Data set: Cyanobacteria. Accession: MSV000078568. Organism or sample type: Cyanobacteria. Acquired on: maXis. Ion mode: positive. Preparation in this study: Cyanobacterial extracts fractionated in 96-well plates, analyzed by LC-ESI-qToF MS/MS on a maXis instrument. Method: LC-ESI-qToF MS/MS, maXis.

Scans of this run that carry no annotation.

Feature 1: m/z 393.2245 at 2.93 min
mass_to_charge: [107.0496, 133.1132, 143.0894, 153.0245, 169.1024, 171.1178, 195.1040, 197.0926, 203.0154, 217.1253, 230.1241, 243.0637, 277.1409, 291.1227, 316.2104, 345.2151, 359.1778, 361.1492, 373.2035, 391.1728, 391.2088, 393.2220]
intensity: [95, 95, 124, 104, 99, 109, 132, 180, 95, 95, 97, 122, 111, 122, 97, 102, 139, 102, 101, 304, 999, 524]

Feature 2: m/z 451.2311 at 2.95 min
mass_to_charge: [205.1164, 247.1312, 249.1144, 279.1275, 293.1422, 319.1512, 320.1510, 334.1065, 371.1781, 372.2441, 376.1454, 389.1894, 391.1376, 391.1758, 417.2240, 419.1929, 431.1417, 431.1999, 433.1454, 447.1951, 449.2182, 451.2313]
intensity: [105, 132, 130, 127, 130, 303, 111, 104, 176, 104, 115, 172, 115, 110, 141, 142, 164, 169, 121, 154, 631, 999]

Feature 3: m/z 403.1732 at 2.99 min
mass_to_charge: [137.0643, 217.0844, 247.1001, 273.1123, 281.0924, 301.1431, 325.1469, 327.1588, 357.1710, 369.1567, 371.1450, 372.1529, 373.1622, 383.1462, 385.1599, 386.1661, 386.2315, 387.1374, 387.1777, 387.2323, 401.1591, 403.1724]
intensity: [61, 67, 58, 65, 66, 57, 58, 68, 82, 75, 344, 59, 242, 61, 154, 115, 144, 61, 108, 90, 246, 999]

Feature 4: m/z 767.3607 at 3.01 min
mass_to_charge: [345.2099, 355.1525, 369.1707, 370.1607, 371.1475, 371.1829, 373.1618, 373.1875, 385.1614, 387.1771, 388.1808, 389.1912, 390.1959, 401.1572, 403.1730, 404.1758, 405.1472, 405.1894, 406.1864, 407.2003, 419.1636, 421.2126]
intensity: [175, 255, 239, 204, 393, 379, 402, 247, 463, 768, 212, 500, 245, 603, 999, 453, 239, 684, 175, 181, 358, 175]

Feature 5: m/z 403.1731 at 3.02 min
mass_to_charge: [149.0232, 193.0676, 247.1457, 253.1422, 273.1131, 289.1039, 296.1261, 299.0479, 316.1328, 327.1211, 354.1390, 368.1682, 369.1306, 370.1386, 371.1450, 372.1141, 372.1536, 373.1671, 385.1687, 392.1611, 401.1524, 403.1728]
intensity: [88, 88, 99, 99, 207, 148, 91, 88, 86, 120, 119, 88, 213, 143, 252, 91, 109, 104, 155, 86, 316, 999]

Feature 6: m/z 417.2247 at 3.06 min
mass_to_charge: [147.0109, 179.0319, 182.1156, 208.1462, 213.0505, 239.0742, 278.0990, 285.1195, 293.0619, 298.1465, 343.2008, 349.0884, 357.8254, 359.1745, 384.1480, 385.1377, 387.1376, 390.6802, 391.2626, 401.1475, 415.2095, 417.2217]
intensity: [230, 180, 191, 218, 210, 180, 191, 191, 429, 203, 207, 195, 210, 188, 245, 260, 425, 191, 218, 375, 999, 792]

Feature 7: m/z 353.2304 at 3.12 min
mass_to_charge: [95.0505, 123.0797, 129.0707, 131.0892, 132.1001, 134.0678, 141.1603, 143.1071, 145.0651, 163.0692, 169.1032, 192.0648, 197.1345, 213.1638, 227.1690, 233.1201, 234.1605, 237.1087, 245.1564, 335.2331, 351.2109, 353.2314]
intensity: [108, 100, 93, 120, 93, 93, 93, 95, 95, 148, 110, 93, 100, 104, 104, 97, 99, 93, 120, 112, 230, 999]

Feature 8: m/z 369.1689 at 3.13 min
mass_to_charge: [149.0634, 159.0808, 159.1150, 167.0692, 181.1019, 201.1283, 203.0919, 253.1207, 261.0899, 273.1460, 313.1879, 337.1391, 339.1572, 341.1690, 353.1371, 353.1821, 353.2171, 354.1769, 355.1925, 367.1483, 367.2042, 369.1714]
intensity: [185, 224, 221, 303, 188, 185, 188, 270, 221, 204, 218, 452, 692, 376, 195, 287, 188, 228, 270, 429, 280, 999]

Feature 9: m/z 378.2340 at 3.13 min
mass_to_charge: [121.1010, 123.1195, 130.0721, 132.0521, 195.1221, 207.0959, 233.1231, 243.0978, 249.1395, 256.1975, 259.1659, 277.1376, 295.1590, 320.1938, 343.1516, 345.1935, 358.2144, 359.2184, 361.2195, 375.2125, 376.2157, 378.2331]
intensity: [527, 403, 441, 434, 403, 565, 403, 403, 465, 441, 441, 805, 434, 465, 472, 480, 511, 999, 720, 767, 589, 689]

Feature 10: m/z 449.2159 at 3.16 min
mass_to_charge: [341.1752, 347.1823, 354.1768, 369.1256, 369.1665, 370.1694, 371.1842, 373.1698, 373.1944, 374.2169, 389.1940, 390.1947, 399.1848, 403.1663, 403.2076, 404.1386, 415.2079, 417.1883, 418.1860, 431.2026, 447.1969, 449.2153]
intensity: [57, 58, 65, 63, 165, 57, 250, 63, 216, 80, 104, 83, 61, 73, 60, 60, 112, 316, 64, 57, 145, 999]

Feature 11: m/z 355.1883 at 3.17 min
mass_to_charge: [86.0645, 141.0707, 179.1387, 219.1863, 241.1192, 246.1175, 259.0955, 261.1627, 277.0847, 279.1925, 285.1132, 306.1280, 317.2097, 321.6812, 332.1855, 335.1889, 339.1963, 341.1580, 344.7147, 353.1718, 353.2277, 355.1881]
intensity: [90, 79, 77, 79, 86, 85, 85, 146, 81, 88, 83, 77, 81, 85, 79, 88, 77, 103, 86, 362, 144, 999]

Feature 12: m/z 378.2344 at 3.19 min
mass_to_charge: [105.0696, 117.0698, 122.0673, 124.0475, 129.0529, 133.0607, 153.0888, 185.1312, 185.1529, 191.1038, 197.0902, 210.0619, 235.1398, 241.0143, 277.1421, 333.1804, 343.7770, 359.2173, 360.2231, 375.2132, 376.2209, 378.2311]
intensity: [142, 269, 144, 147, 150, 133, 136, 208, 144, 150, 144, 150, 139, 133, 622, 144, 139, 380, 200, 261, 999, 577]

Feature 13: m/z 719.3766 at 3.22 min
mass_to_charge: [169.0983, 189.0551, 213.1291, 241.1175, 339.1162, 339.1553, 340.1563, 341.1721, 353.1682, 354.1795, 355.1872, 357.1714, 367.1428, 367.2070, 369.1640, 370.1728, 371.1818, 372.1833, 373.1979, 374.1995, 387.1764, 389.1947]
intensity: [45, 43, 41, 50, 45, 184, 91, 124, 64, 45, 133, 47, 66, 46, 156, 53, 999, 199, 918, 202, 166, 91]

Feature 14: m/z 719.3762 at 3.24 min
mass_to_charge: [189.0556, 339.1579, 340.1635, 341.1717, 343.1878, 353.1733, 355.1515, 355.1844, 357.1666, 369.1678, 370.1682, 371.1831, 372.1850, 373.1971, 374.1994, 375.2153, 385.1628, 387.1792, 388.1777, 389.1960, 390.1891, 719.3812]
intensity: [41, 150, 91, 46, 53, 74, 55, 73, 85, 155, 94, 999, 215, 729, 141, 76, 72, 188, 78, 129, 53, 52]

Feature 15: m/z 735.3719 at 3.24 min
mass_to_charge: [189.0499, 284.1322, 329.1278, 339.1523, 354.1684, 355.1496, 355.1872, 356.1575, 357.1697, 358.1685, 369.1660, 371.1809, 373.1970, 385.1590, 387.1784, 388.1758, 389.1928, 390.1981, 391.2044, 401.2014, 403.1638, 403.2382]
intensity: [143, 74, 96, 89, 74, 204, 128, 88, 210, 85, 75, 324, 325, 139, 999, 262, 829, 261, 191, 78, 101, 95]

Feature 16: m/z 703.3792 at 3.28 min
mass_to_charge: [141.0753, 297.1107, 333.1579, 339.1556, 341.1745, 342.6738, 349.1512, 353.1744, 354.1715, 355.1882, 356.1887, 357.1660, 357.2049, 359.2086, 369.1661, 371.1823, 372.1481, 372.1875, 373.1969, 374.1994, 375.2136, 701.3898]
intensity: [58, 61, 90, 262, 81, 61, 65, 228, 73, 494, 107, 107, 274, 77, 162, 556, 64, 115, 999, 468, 107, 64]

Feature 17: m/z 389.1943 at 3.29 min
mass_to_charge: [145.0628, 180.0428, 180.1095, 191.0690, 193.0967, 257.1543, 269.1502, 301.1363, 313.1798, 329.1343, 339.1609, 341.1762, 345.1581, 355.1493, 356.1536, 357.1673, 358.1710, 369.1609, 371.1823, 372.1931, 387.1753, 389.1929]
intensity: [71, 59, 65, 64, 63, 69, 71, 75, 83, 110, 65, 64, 64, 249, 122, 153, 93, 66, 67, 92, 328, 999]

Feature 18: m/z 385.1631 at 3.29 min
mass_to_charge: [109.1014, 142.0368, 163.1101, 189.0210, 219.0381, 226.0756, 243.0980, 259.1369, 273.1462, 284.1191, 305.1470, 326.1765, 331.1522, 346.1720, 351.1258, 353.1348, 355.1540, 356.1551, 369.1640, 383.1692, 383.2209, 385.1629]
intensity: [308, 275, 275, 292, 259, 383, 664, 351, 319, 259, 545, 259, 270, 254, 330, 254, 837, 292, 826, 270, 572, 999]

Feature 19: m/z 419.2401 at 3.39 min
mass_to_charge: [141.0660, 249.1117, 250.1179, 254.0965, 263.0458, 289.1265, 332.1950, 339.1596, 340.1566, 351.2119, 353.1677, 361.2301, 364.1790, 371.1837, 372.1896, 385.1924, 387.2163, 388.2159, 401.2257, 403.1714, 417.2225, 419.2412]
intensity: [47, 63, 65, 48, 61, 53, 65, 80, 68, 56, 67, 51, 61, 64, 58, 59, 251, 106, 60, 52, 444, 999]

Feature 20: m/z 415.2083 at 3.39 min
mass_to_charge: [141.9918, 161.0553, 170.1052, 201.0270, 210.0374, 212.0875, 219.0685, 227.1094, 233.1299, 257.1227, 302.0984, 317.2013, 339.1567, 364.2018, 371.1836, 383.1770, 385.2023, 386.1998, 387.2181, 399.2217, 413.1906, 415.2081]
intensity: [301, 270, 418, 280, 285, 280, 270, 312, 333, 275, 275, 418, 671, 307, 280, 380, 819, 349, 999, 396, 682, 957]

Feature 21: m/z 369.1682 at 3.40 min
mass_to_charge: [151.0736, 157.0617, 171.0852, 253.1180, 257.1544, 282.1190, 293.1097, 297.1100, 311.1185, 328.2216, 334.1616, 335.0318, 337.1418, 338.1484, 339.1594, 340.1651, 351.1585, 352.1627, 353.1766, 354.2582, 367.1482, 369.1677]
intensity: [168, 108, 104, 186, 102, 145, 136, 119, 104, 112, 164, 110, 714, 308, 201, 144, 225, 188, 198, 108, 136, 999]

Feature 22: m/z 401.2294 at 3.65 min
mass_to_charge: [119.0983, 135.1186, 145.1012, 147.0762, 195.0945, 225.1011, 230.0612, 251.0724, 274.1834, 324.0220, 329.1271, 335.1592, 339.1595, 355.1822, 381.2223, 383.1487, 399.1386, 399.1750, 399.2123, 399.2957, 399.6776, 401.2263]
intensity: [95, 71, 79, 73, 69, 71, 76, 72, 73, 69, 83, 71, 79, 90, 75, 175, 107, 103, 400, 73, 83, 999]

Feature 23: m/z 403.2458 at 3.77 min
mass_to_charge: [125.0573, 128.9578, 130.0745, 151.0760, 161.1334, 178.0799, 178.9815, 183.0624, 194.1088, 238.0600, 243.1694, 279.1691, 284.1225, 311.1453, 312.0447, 336.1291, 341.2166, 357.2141, 369.1637, 400.2044, 401.2281, 403.2459]
intensity: [90, 114, 92, 110, 94, 94, 94, 102, 96, 102, 96, 96, 108, 92, 116, 92, 112, 102, 176, 112, 648, 999]

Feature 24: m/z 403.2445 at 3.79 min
mass_to_charge: [120.0864, 141.0776, 154.0801, 161.0651, 164.0722, 169.0863, 175.0464, 183.1242, 195.1155, 199.0141, 204.1030, 209.1553, 221.0973, 235.1301, 262.0670, 343.1714, 382.2798, 384.1850, 386.2347, 401.1707, 401.2292, 403.2432]
intensity: [87, 113, 91, 136, 93, 116, 113, 99, 107, 91, 105, 93, 116, 101, 116, 111, 97, 115, 91, 93, 656, 999]

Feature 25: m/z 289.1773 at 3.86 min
mass_to_charge: [100.9989, 109.0979, 117.0695, 140.1111, 143.0869, 161.1029, 183.1190, 187.1144, 193.1337, 203.8839, 215.0479, 219.0061, 225.1246, 237.1362, 245.1500, 249.0011, 253.1212, 259.1013, 261.1204, 271.1676, 287.2011, 289.1788]
intensity: [40, 36, 36, 45, 42, 43, 36, 39, 37, 36, 43, 40, 40, 51, 39, 44, 57, 40, 36, 180, 51, 999]

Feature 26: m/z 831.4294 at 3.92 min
mass_to_charge: [199.1126, 228.0641, 281.1813, 291.0823, 306.1523, 337.2284, 349.1818, 363.1199, 377.2392, 379.2406, 412.1804, 417.2175, 417.2593, 436.0994, 437.1932, 438.1966, 439.2053, 453.1732, 454.1624, 536.2513, 549.2684, 775.3691]
intensity: [35, 36, 39, 36, 43, 47, 43, 36, 43, 47, 47, 77, 35, 36, 999, 392, 80, 43, 52, 34, 57, 67]

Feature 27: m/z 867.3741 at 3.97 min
mass_to_charge: [121.0677, 191.1255, 233.1203, 374.2094, 381.1756, 411.1747, 437.1923, 438.1974, 448.1895, 450.9832, 453.1655, 453.2419, 454.1683, 455.1664, 456.1680, 457.1978, 534.1837, 547.9471, 553.2338, 567.3101, 703.3102, 717.3511]
intensity: [48, 37, 38, 41, 47, 41, 147, 102, 39, 38, 999, 80, 333, 166, 87, 46, 38, 53, 38, 44, 44, 38]

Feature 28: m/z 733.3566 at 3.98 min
mass_to_charge: [187.1456, 223.0690, 335.2281, 339.1583, 346.1606, 367.1557, 397.1783, 401.2307, 437.1951, 438.1921, 439.2218, 444.2960, 611.2753, 611.3067, 650.2582, 669.3287, 701.3284, 703.3333, 704.3430, 714.3763, 731.3949, 733.3525]
intensity: [117, 124, 113, 111, 119, 115, 149, 185, 535, 128, 158, 117, 115, 149, 117, 155, 215, 113, 124, 113, 213, 999]

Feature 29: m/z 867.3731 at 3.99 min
mass_to_charge: [121.0655, 169.0708, 215.1561, 226.0575, 373.2050, 375.1820, 380.2395, 382.1863, 385.1140, 437.1957, 438.2005, 453.0860, 453.1667, 454.1705, 455.1678, 456.1741, 501.2556, 503.1824, 521.1628, 564.7244, 684.0646, 741.3821]
intensity: [38, 38, 46, 40, 37, 44, 36, 36, 46, 259, 49, 42, 999, 412, 127, 67, 35, 36, 40, 44, 37, 43]

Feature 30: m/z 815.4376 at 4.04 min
mass_to_charge: [119.0874, 143.0275, 259.1304, 288.1691, 299.1269, 343.0940, 345.3132, 399.2107, 401.2301, 402.2318, 403.2446, 403.2920, 404.2530, 405.2596, 437.1938, 438.1976, 439.1983, 446.6695, 455.1618]
intensity: [23, 24, 24, 21, 21, 23, 21, 32, 261, 81, 168, 23, 49, 38, 999, 199, 51, 22, 22]

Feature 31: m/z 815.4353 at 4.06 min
mass_to_charge: [263.1151, 269.1053, 293.2116, 319.0801, 345.1985, 385.2013, 401.2260, 402.2319, 403.1984, 403.2460, 404.2396, 405.2650, 406.2632, 407.0802, 437.1925, 438.1981, 439.1984, 447.2206, 499.1678, 605.2604, 713.3954, 813.3732]
intensity: [29, 28, 25, 30, 27, 26, 148, 60, 32, 202, 42, 33, 31, 26, 999, 282, 68, 26, 26, 27, 33, 27]

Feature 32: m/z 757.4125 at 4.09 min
mass_to_charge: [220.1566, 231.1038, 268.1692, 271.0287, 292.0269, 315.1780, 326.1392, 345.2384, 362.2214, 370.1509, 394.1618, 403.2226, 437.1933, 437.8159, 438.1950, 439.1938, 440.2171, 457.2518, 615.3255, 706.4595, 753.3743, 757.4128]
intensity: [31, 32, 29, 28, 28, 27, 27, 33, 31, 29, 27, 29, 999, 28, 328, 46, 29, 27, 48, 27, 44, 120]

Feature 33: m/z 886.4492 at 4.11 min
mass_to_charge: [159.0809, 173.0955, 252.0920, 261.2236, 262.1896, 325.1852, 383.1443, 391.2787, 421.2117, 437.1924, 438.1948, 439.2039, 440.2231, 453.1807, 454.1291, 471.2703, 472.2338, 472.2455, 473.2525, 477.2473, 479.2887, 563.1036]
intensity: [60, 59, 59, 70, 64, 73, 59, 77, 59, 999, 174, 66, 60, 60, 62, 71, 111, 79, 92, 70, 66, 70]

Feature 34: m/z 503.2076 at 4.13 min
mass_to_charge: [139.0215, 149.1010, 164.0722, 170.1051, 182.0812, 185.0632, 189.1387, 208.1148, 226.9473, 235.1459, 236.1429, 238.0415, 249.1083, 267.2249, 337.1370, 341.1676, 445.2263, 464.2411, 485.1947, 487.3309, 500.2805, 503.2072]
intensity: [72, 64, 125, 58, 131, 58, 73, 66, 59, 292, 104, 68, 73, 70, 64, 78, 74, 68, 74, 83, 61, 999]

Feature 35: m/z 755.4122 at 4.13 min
mass_to_charge: [124.0555, 175.0755, 205.0853, 255.1030, 260.1568, 325.0955, 329.8966, 339.1609, 341.2143, 343.1274, 385.1885, 414.1747, 437.0641, 437.1934, 438.1984, 439.2065, 440.1988, 451.0762, 461.1629, 569.2792, 588.7175, 724.4317]
intensity: [28, 32, 28, 27, 30, 29, 27, 43, 31, 26, 26, 28, 30, 999, 202, 34, 26, 31, 29, 33, 28, 26]

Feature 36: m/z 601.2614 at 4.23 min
mass_to_charge: [129.0708, 191.1035, 247.1331, 278.1058, 312.1843, 323.1497, 341.2128, 382.1437, 387.1792, 389.1712, 407.1527, 423.1868, 478.2608, 515.1646, 523.2978, 528.3118, 529.2683, 542.2666, 557.1224, 573.2657, 599.2949, 601.2579]
intensity: [141, 103, 91, 99, 89, 99, 120, 99, 108, 99, 101, 99, 101, 122, 103, 108, 99, 103, 89, 176, 124, 999]

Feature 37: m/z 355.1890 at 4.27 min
mass_to_charge: [121.0720, 144.0505, 169.1200, 173.0561, 175.1307, 177.1302, 187.1082, 197.1066, 253.1231, 259.0278, 260.1727, 262.8182, 265.1368, 268.9551, 275.1597, 279.1028, 301.2165, 310.1033, 319.0695, 335.2077, 353.1702, 355.1881]
intensity: [64, 70, 60, 73, 70, 68, 60, 61, 64, 59, 59, 59, 86, 64, 117, 59, 73, 68, 61, 96, 187, 999]

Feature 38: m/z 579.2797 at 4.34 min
mass_to_charge: [153.0737, 187.0721, 255.1186, 256.1465, 262.1410, 268.1559, 268.2342, 296.1337, 365.1931, 367.2067, 369.1437, 372.1482, 380.2238, 419.1469, 431.0345, 480.2072, 482.2325, 495.9002, 538.1465, 551.2836, 552.2844, 579.2788]
intensity: [58, 61, 55, 60, 69, 85, 72, 73, 55, 69, 63, 61, 64, 69, 65, 83, 93, 58, 61, 228, 119, 999]

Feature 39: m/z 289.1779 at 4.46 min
mass_to_charge: [111.0778, 113.0584, 121.1063, 131.0867, 139.1602, 145.1013, 171.1211, 181.1278, 195.8070, 199.0763, 214.1359, 220.9314, 240.1438, 253.2471, 267.1570, 273.1838, 274.1837, 280.0994, 286.1818, 286.3043, 287.1974, 289.1771]
intensity: [45, 40, 63, 46, 46, 50, 45, 53, 63, 49, 54, 44, 47, 57, 48, 125, 42, 75, 74, 62, 45, 999]

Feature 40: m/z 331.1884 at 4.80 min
mass_to_charge: [81.1029, 93.0740, 118.0839, 119.0874, 149.0960, 160.1218, 161.0979, 177.0929, 187.1103, 246.1485, 254.1374, 257.1779, 263.2153, 268.1251, 269.1837, 295.1799, 297.1894, 299.1647, 299.1912, 329.1688, 329.2346, 331.1888]
intensity: [36, 27, 30, 27, 31, 33, 29, 31, 29, 31, 30, 36, 34, 38, 49, 33, 29, 31, 27, 41, 28, 999]

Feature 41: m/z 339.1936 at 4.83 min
mass_to_charge: [123.0444, 125.0950, 128.0597, 131.0864, 132.0910, 143.0846, 159.1410, 193.1144, 198.1446, 203.1259, 217.1595, 224.0838, 226.0903, 239.1050, 241.1219, 301.2219, 303.2232, 316.3803, 321.3167, 337.1765, 337.2341, 339.1945]
intensity: [64, 50, 57, 52, 47, 92, 57, 50, 55, 50, 77, 53, 60, 46, 63, 80, 59, 54, 54, 74, 88, 999]

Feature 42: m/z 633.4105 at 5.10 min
mass_to_charge: [117.0696, 157.0690, 187.0449, 191.9877, 250.8830, 264.1428, 269.1100, 270.1154, 316.1680, 317.2092, 318.2163, 321.1817, 322.1760, 323.2061, 324.1378, 334.1795, 335.1589, 337.1675, 339.1911, 340.1931, 341.2079, 342.2099]
intensity: [21, 20, 21, 29, 20, 27, 59, 20, 21, 432, 82, 29, 39, 25, 20, 33, 28, 30, 999, 269, 74, 33]

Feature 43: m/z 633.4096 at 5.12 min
mass_to_charge: [145.0988, 204.1003, 209.1267, 219.0830, 221.1293, 235.1028, 269.1073, 271.1074, 291.1400, 317.2080, 318.2112, 321.1805, 321.2527, 332.1889, 339.1916, 340.1923, 341.2104, 355.1764, 379.1926, 401.2827, 527.0181, 585.2072]
intensity: [45, 50, 42, 59, 47, 45, 70, 41, 70, 432, 177, 48, 42, 45, 999, 262, 166, 45, 47, 43, 42, 46]

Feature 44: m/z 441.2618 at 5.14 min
mass_to_charge: [153.0862, 167.1098, 169.1020, 171.0851, 199.1490, 229.1022, 233.0565, 273.1068, 276.2173, 309.1544, 323.1033, 332.0801, 333.1858, 351.1743, 365.0719, 376.1409, 381.2009, 438.1999, 438.2591, 439.2093, 439.2906, 441.2626]
intensity: [87, 75, 94, 82, 77, 70, 77, 69, 98, 132, 75, 87, 74, 110, 72, 87, 75, 120, 79, 158, 125, 999]

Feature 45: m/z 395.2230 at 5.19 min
mass_to_charge: [135.1208, 137.0968, 145.0987, 159.1161, 189.1359, 193.0592, 220.1330, 223.0602, 234.1576, 236.1261, 289.1837, 299.1580, 299.2014, 315.1922, 317.2097, 318.2114, 339.2195, 345.1802, 365.2101, 392.2438, 393.2240, 395.2215]
intensity: [73, 74, 78, 64, 80, 68, 78, 64, 63, 61, 70, 67, 105, 118, 470, 117, 101, 64, 64, 65, 114, 999]

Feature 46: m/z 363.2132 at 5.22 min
mass_to_charge: [96.9970, 117.0673, 133.1086, 148.1304, 149.1009, 152.0708, 199.1152, 203.1941, 215.0773, 228.9364, 237.0261, 251.1921, 255.0489, 266.1262, 272.2094, 289.1800, 295.0515, 341.1466, 343.1523, 346.2385, 361.2354, 363.2148]
intensity: [42, 54, 70, 47, 59, 45, 45, 46, 46, 53, 44, 43, 54, 44, 48, 43, 48, 44, 45, 48, 281, 999]

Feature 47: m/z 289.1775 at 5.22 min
mass_to_charge: [126.9518, 133.0926, 147.1195, 158.8149, 161.0954, 171.1175, 184.0951, 194.0228, 229.1262, 233.1840, 246.1360, 265.0526, 267.0621, 267.1304, 269.0760, 273.1790, 286.3030, 287.3231, 289.1766]
intensity: [81, 58, 52, 66, 70, 73, 66, 61, 60, 63, 57, 58, 67, 54, 55, 106, 91, 87, 999]

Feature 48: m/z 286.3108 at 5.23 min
mass_to_charge: [124.1197, 161.0601, 161.1308, 175.1202, 187.0069, 199.0113, 211.0826, 227.1481, 231.1340, 245.0693, 252.2720, 267.2248, 283.2173, 284.2104, 284.3029, 286.3124]
intensity: [333, 284, 284, 402, 278, 340, 257, 257, 250, 257, 243, 333, 291, 243, 284, 999]

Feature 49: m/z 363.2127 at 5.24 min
mass_to_charge: [105.0676, 150.1039, 162.1380, 165.9671, 173.1348, 179.0587, 186.1044, 193.0897, 197.0704, 211.0682, 225.1160, 238.1122, 261.1465, 283.2122, 290.0305, 317.2095, 326.1765, 327.2279, 345.1715, 351.6743, 361.2345, 363.2142]
intensity: [33, 32, 33, 40, 31, 36, 31, 42, 36, 33, 36, 36, 42, 38, 31, 34, 31, 54, 44, 32, 331, 999]

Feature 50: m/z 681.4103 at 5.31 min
mass_to_charge: [172.0480, 254.0824, 341.2170, 345.1777, 346.1891, 359.2194, 361.2334, 363.1907, 363.2498, 364.1940, 364.2599, 365.2029, 379.1572, 679.3890]
intensity: [23, 29, 43, 39, 20, 24, 33, 999, 130, 274, 25, 31, 23, 26]

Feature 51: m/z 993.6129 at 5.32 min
mass_to_charge: [339.1621, 340.1680, 341.1022, 355.1878, 357.1752, 358.1750, 359.1799, 361.1591, 363.1901, 375.1818, 376.1857, 413.2269, 657.3798, 658.3890, 672.4246, 675.3948, 676.3957, 677.3916, 679.3736, 680.3848, 681.4101, 703.3958]
intensity: [630, 223, 31, 36, 999, 220, 42, 38, 443, 175, 78, 41, 73, 46, 34, 756, 371, 139, 42, 36, 81, 32]

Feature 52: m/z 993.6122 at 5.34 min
mass_to_charge: [145.1057, 209.0170, 291.1905, 309.1925, 323.1672, 337.2461, 339.1633, 340.1670, 357.1717, 358.1806, 359.2234, 363.1902, 368.2612, 375.1844, 376.1831, 657.3798, 672.4134, 673.3622, 675.3910, 676.3906, 677.4016, 678.4037]
intensity: [94, 97, 91, 83, 81, 81, 616, 124, 999, 320, 110, 318, 85, 478, 95, 81, 85, 91, 867, 233, 160, 105]

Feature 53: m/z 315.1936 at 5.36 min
mass_to_charge: [106.0928, 117.0738, 119.0860, 123.1180, 139.1210, 163.1487, 175.0542, 187.1168, 203.1032, 205.0850, 229.1170, 255.1440, 257.1061, 262.0862, 269.1966, 271.1005, 279.2308, 299.1985, 301.2192, 313.1105, 313.1769, 315.1936]
intensity: [37, 30, 35, 49, 34, 33, 35, 32, 32, 34, 45, 36, 31, 31, 37, 32, 95, 78, 68, 31, 151, 999]

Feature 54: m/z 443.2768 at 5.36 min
mass_to_charge: [130.0766, 143.0893, 178.9306, 207.0335, 217.2014, 241.1590, 253.0659, 301.1438, 315.2025, 327.1942, 341.2108, 343.2227, 343.2597, 362.1680, 383.1595, 383.2141, 410.2183, 411.2590, 440.2459, 441.2605, 441.3170, 443.2763]
intensity: [85, 81, 103, 113, 91, 91, 87, 132, 109, 83, 371, 91, 87, 93, 89, 128, 93, 83, 91, 130, 87, 999]

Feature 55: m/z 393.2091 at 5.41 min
mass_to_charge: [184.9929, 188.1191, 190.0047, 215.0512, 221.0820, 237.1029, 241.0605, 244.1854, 299.1956, 301.2252, 303.1832, 315.1888, 319.2241, 332.1403, 333.1503, 335.1626, 336.1559, 363.1969, 364.1902, 391.1885, 391.2535, 393.2066]
intensity: [90, 90, 116, 81, 116, 85, 83, 87, 79, 83, 96, 81, 138, 90, 127, 151, 87, 111, 105, 166, 81, 999]

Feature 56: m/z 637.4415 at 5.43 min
mass_to_charge: [163.1152, 193.0843, 243.2906, 302.2168, 319.2229, 320.2251, 323.2003, 324.2013, 339.1895, 341.2078, 342.2109, 343.2209, 345.2322, 355.2254, 453.7308]
intensity: [22, 35, 21, 29, 73, 22, 54, 33, 28, 999, 271, 109, 21, 20, 28]

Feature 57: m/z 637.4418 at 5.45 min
mass_to_charge: [319.2236, 323.1979, 324.2006, 341.2081, 342.2107, 343.2183, 357.1872]
intensity: [98, 36, 21, 999, 283, 104, 26]

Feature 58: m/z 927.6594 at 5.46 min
mass_to_charge: [214.1126, 241.1101, 317.1793, 318.1836, 318.2056, 319.1838, 335.1897, 336.2013, 341.2061, 353.1988, 355.2143, 371.2083, 454.2866, 489.3018, 499.1021, 595.4337, 613.4180, 614.4113, 631.4257, 632.4232, 633.4454, 923.9987]
intensity: [122, 79, 559, 107, 153, 115, 371, 138, 258, 478, 88, 124, 103, 98, 81, 98, 182, 125, 999, 507, 110, 113]

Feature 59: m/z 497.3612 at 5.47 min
mass_to_charge: [107.0848, 146.0090, 163.1077, 181.1045, 245.1631, 288.0007, 289.0893, 291.1131, 311.1913, 314.1636, 363.1885, 365.2049, 387.2542, 399.2284, 415.1195, 435.1941, 437.3392, 468.2598, 494.5693, 495.2800, 495.3395, 497.3612]
intensity: [72, 89, 67, 72, 82, 64, 82, 88, 82, 64, 65, 72, 72, 70, 72, 65, 76, 93, 72, 82, 268, 999]

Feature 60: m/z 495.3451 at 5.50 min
mass_to_charge: [161.0879, 167.1046, 201.0324, 235.0692, 257.1894, 258.0583, 273.1133, 285.2171, 288.2131, 291.1161, 298.2327, 300.2399, 304.2224, 309.1404, 311.2084, 369.2095, 396.8177, 398.3694, 401.1510, 421.0565, 493.2881, 495.3445]
intensity: [31, 28, 31, 32, 36, 31, 27, 36, 31, 34, 27, 31, 37, 28, 27, 37, 28, 31, 27, 28, 75, 999]

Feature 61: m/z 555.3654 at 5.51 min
mass_to_charge: [117.0675, 119.0939, 131.0830, 161.1359, 187.1485, 212.1568, 213.1262, 230.1245, 231.2097, 245.1971, 249.1083, 325.1898, 345.1063, 385.3043, 395.7638, 495.3562, 513.3528, 514.3630, 523.2188, 547.2578, 553.3444, 555.3643]
intensity: [82, 86, 94, 114, 90, 104, 86, 158, 84, 124, 96, 88, 88, 96, 84, 90, 148, 244, 86, 108, 124, 999]

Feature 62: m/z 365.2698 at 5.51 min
mass_to_charge: [109.1042, 117.0567, 152.0880, 160.0841, 166.0950, 192.0981, 220.1182, 269.0858, 285.1802, 301.2106, 303.2234, 304.1986, 307.1280, 312.1607, 312.1923, 323.1891, 347.2574, 348.2697, 352.6789, 363.1926, 363.2505, 365.2694]
intensity: [66, 68, 59, 58, 59, 56, 75, 61, 65, 66, 58, 58, 71, 61, 64, 58, 114, 58, 71, 114, 191, 999]

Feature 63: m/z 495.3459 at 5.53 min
mass_to_charge: [107.8915, 133.0628, 142.0937, 145.0964, 179.1386, 203.1886, 215.1387, 223.1316, 233.0139, 235.1516, 288.9232, 325.2067, 339.1902, 356.1936, 391.2022, 399.2877, 412.1924, 435.3265, 450.7846, 466.1556, 493.2936, 495.3438]
intensity: [21, 15, 16, 20, 15, 27, 16, 19, 18, 16, 17, 16, 18, 20, 16, 18, 19, 16, 26, 21, 17, 999]
